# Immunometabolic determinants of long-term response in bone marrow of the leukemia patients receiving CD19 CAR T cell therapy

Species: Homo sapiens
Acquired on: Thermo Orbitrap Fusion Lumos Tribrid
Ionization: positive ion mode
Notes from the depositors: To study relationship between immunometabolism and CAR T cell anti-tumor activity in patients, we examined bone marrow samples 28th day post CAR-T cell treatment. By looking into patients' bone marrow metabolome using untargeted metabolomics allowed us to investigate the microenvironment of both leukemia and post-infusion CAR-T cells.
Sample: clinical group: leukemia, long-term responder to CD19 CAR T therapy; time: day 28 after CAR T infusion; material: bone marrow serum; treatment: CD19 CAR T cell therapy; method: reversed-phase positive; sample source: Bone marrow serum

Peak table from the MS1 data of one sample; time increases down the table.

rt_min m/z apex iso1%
6.66 138.9860 8.0e5 -
6.66 674.1410 7.8e5 57
6.66 239.1490 7.1e5 -
6.67 120.0807 8.6e5 -
6.67 829.3358 8.1e5 57
6.68 218.2116 8.7e5 -
6.68 318.1913 8.1e5 20
6.69 743.1769 5.0e6 9
6.69 742.9764 4.6e6 16
6.69 743.3766 4.1e6 -
6.69 928.7183 3.4e6 10
6.69 928.4678 2.6e6 99
6.69 743.5771 2.4e6 -
6.69 742.7762 2.3e6 50
6.69 928.2173 1.4e6 88
6.69 359.1019 8.7e5 -
6.70 1050.4726 2.0e6 46
6.71 520.3327 2.7e6 23
6.71 245.1360 2.6e6 -
6.71 592.3818 2.6e6 32
6.71 223.1543 1.7e6 -
6.71 268.2119 1.1e6 -
6.71 126.1364 9.5e5 -
6.72 283.0077 1.6e6 -
6.72 285.0058 1.6e6 -
6.72 130.0079 1.1e6 -
6.72 591.8296 9.5e5 63
6.72 267.9791 8.3e5 -
6.72 265.9811 8.3e5 -
6.74 822.8269 1.1e6 -
6.74 822.6838 9.6e5 -
6.74 959.7952 9.4e5 -
6.74 822.9702 9.1e5 -
6.74 276.1264 7.3e5 -
6.74 959.9632 6.9e5 -
6.75 655.2809 2.7e6 48
6.75 775.0198 7.1e5 -
6.76 113.9637 2.2e6 -
6.76 864.4089 1.9e6 43
6.76 544.1196 1.5e6 27
6.76 125.9862 1.5e6 -
6.76 128.9507 1.3e6 -
6.77 714.0359 5.5e6 111
6.77 743.0468 5.0e6 123
6.77 249.1962 1.9e6 15
6.77 444.7523 1.3e6 -
6.78 530.1041 7.5e5 -
6.78 372.2592 7.1e5 19
6.79 1196.5872 3.4e6 130
6.79 798.0614 2.7e6 142
6.79 564.3590 2.3e6 21
6.79 430.2437 1.4e6 -
6.80 779.5188 1.2e6 -
6.80 857.3701 1.1e6 -
6.80 779.4280 1.0e6 -
6.80 857.2692 1.0e6 -
6.80 714.5598 9.2e5 -
6.80 857.4700 9.0e5 -
6.80 779.7008 8.4e5 -
6.80 714.6429 8.3e5 -
6.80 1071.4594 7.9e5 -
6.80 779.6098 7.0e5 -
6.81 296.0702 3.8e6 11
6.81 472.1019 3.1e6 21
6.81 489.1285 1.8e6 -
6.81 971.3731 1.6e6 52
6.81 486.1908 9.7e5 58
6.81 494.0840 9.2e5 -
6.81 126.1364 8.7e5 -
6.81 857.6709 7.9e5 -
6.81 346.2224 7.9e5 -
6.81 154.9902 7.6e5 -
6.81 714.7277 7.4e5 -
6.82 861.4180 3.9e6 68
6.82 861.1672 2.0e6 81
6.82 128.9507 1.3e6 -
6.83 861.6686 3.8e6 9
6.83 742.3042 1.8e6 46
6.83 473.2629 7.4e5 -
6.84 143.0396 1.1e6 -
6.85 608.3855 1.7e6 32
6.85 725.5890 1.2e6 58
6.85 725.3381 8.1e5 118
6.86 284.2069 2.1e6 -
6.88 400.1687 2.4e6 39
6.88 412.1589 1.8e6 45
6.88 783.3638 1.6e6 48
6.88 128.9507 1.2e6 -
6.88 407.6512 1.2e6 68
6.88 126.1364 1.1e6 -
6.88 823.3103 7.3e5 57
6.88 867.2841 7.2e5 -
6.88 416.2856 6.9e5 21
6.89 991.6093 2.4e6 -
6.89 991.3225 2.1e6 -
6.89 434.2035 2.0e6 20
6.89 867.6592 1.9e6 -
6.89 867.5334 1.6e6 83
6.89 991.1795 1.4e6 28
6.89 771.3645 1.4e6 -
6.89 867.4081 1.0e6 151
6.89 991.8956 9.5e5 -
6.89 771.2534 8.8e5 -
6.89 991.0365 8.5e5 68
6.89 771.1416 7.5e5 111
6.89 123.0403 7.4e5 -
6.89 393.1745 6.9e5 -
6.90 991.4660 2.5e6 -
6.90 453.3436 2.2e6 28
6.90 867.7844 1.7e6 -
6.90 991.7516 1.6e6 -
6.90 857.3304 1.2e6 53
6.92 996.1921 9.3e5 -
6.92 652.4116 8.2e5 -
6.92 996.5245 7.8e5 -
6.93 821.9017 1.8e6 95
6.93 548.2705 1.1e6 81
6.94 281.1748 7.0e5 -
6.95 649.5630 1.2e6 -
6.95 424.2344 7.7e5 -
6.95 649.3122 7.6e5 88
6.95 800.3759 7.4e5 -
6.96 139.9878 7.2e5 -
6.96 347.2041 7.1e5 -
6.97 139.0753 1.3e6 6
6.97 128.9507 1.3e6 -
6.98 680.3372 2.5e6 102
6.98 601.2659 1.8e6 36
6.98 237.1484 1.3e6 14
6.98 305.1611 1.3e6 -
6.98 169.9773 1.2e6 -
6.99 762.3669 1.3e6 42
7.01 487.1969 2.0e6 24
7.01 616.8073 1.5e6 45
7.01 616.5566 1.2e6 85
7.01 822.0738 9.8e5 89
7.01 167.0128 7.2e5 -
7.02 301.1186 2.8e6 15
7.02 319.1290 2.4e6 -
7.02 302.1026 1.3e6 -
7.02 283.1077 1.0e6 -
7.03 855.8263 2.1e6 -
7.03 855.6258 1.9e6 24
7.03 856.0266 1.8e6 -
7.03 856.2268 1.3e6 -
7.03 844.7331 1.1e6 116
7.03 1069.2801 1.0e6 83
7.03 1069.5299 1.0e6 73
7.03 844.8999 9.7e5 82
7.03 856.4277 9.6e5 -
7.03 855.4248 7.0e5 -
7.04 1325.5259 3.2e6 72
7.04 682.2411 1.9e6 80
7.04 674.2551 1.1e6 60
7.04 694.2313 1.0e6 51
7.05 543.9473 4.7e6 78
7.05 239.0915 4.3e6 11
7.05 1062.0361 1.4e6 93
7.05 689.7239 1.1e6 109
7.05 708.3605 1.1e6 140
7.05 386.2749 1.0e6 20
7.06 815.4167 1.7e6 101
7.06 793.4081 8.9e5 102
7.07 796.7662 1.1e6 52
7.07 522.1845 1.0e6 14
7.07 521.1811 8.8e5 -
7.07 796.5991 7.7e5 128
7.08 797.1005 7.3e5 -
7.08 955.9185 7.1e5 -
7.09 312.0651 1.3e6 -
7.09 128.9507 1.2e6 -
7.09 206.0812 1.1e6 -
7.10 717.7597 4.2e6 67
7.10 709.7758 4.2e6 68
7.10 273.1674 2.1e6 9
7.10 798.9351 1.2e6 134
7.10 813.3799 1.2e6 116
7.10 126.1365 1.1e6 -
7.10 959.1226 1.1e6 -
7.10 251.1854 1.0e6 -
7.10 958.7217 9.4e5 -
7.10 720.7435 9.2e5 70
7.10 958.9219 7.9e5 -
7.10 720.7699 7.7e5 85
7.10 958.5211 7.1e5 -
7.11 1396.5623 4.1e6 69
7.11 725.2424 2.7e6 121
7.11 729.7500 1.5e6 81
7.11 472.1526 9.8e5 -
7.11 1413.5903 7.8e5 74
7.13 430.3011 1.2e6 24
7.13 361.1395 7.8e5 -
7.14 797.1191 5.3e6 57
7.14 1062.4893 1.9e6 124
7.15 562.9541 3.9e6 131
7.15 1026.4766 3.2e6 -
7.15 1026.6768 3.2e6 -
7.15 1026.2761 2.9e6 38
7.15 1026.8768 2.8e6 -
7.15 843.9270 2.4e6 77
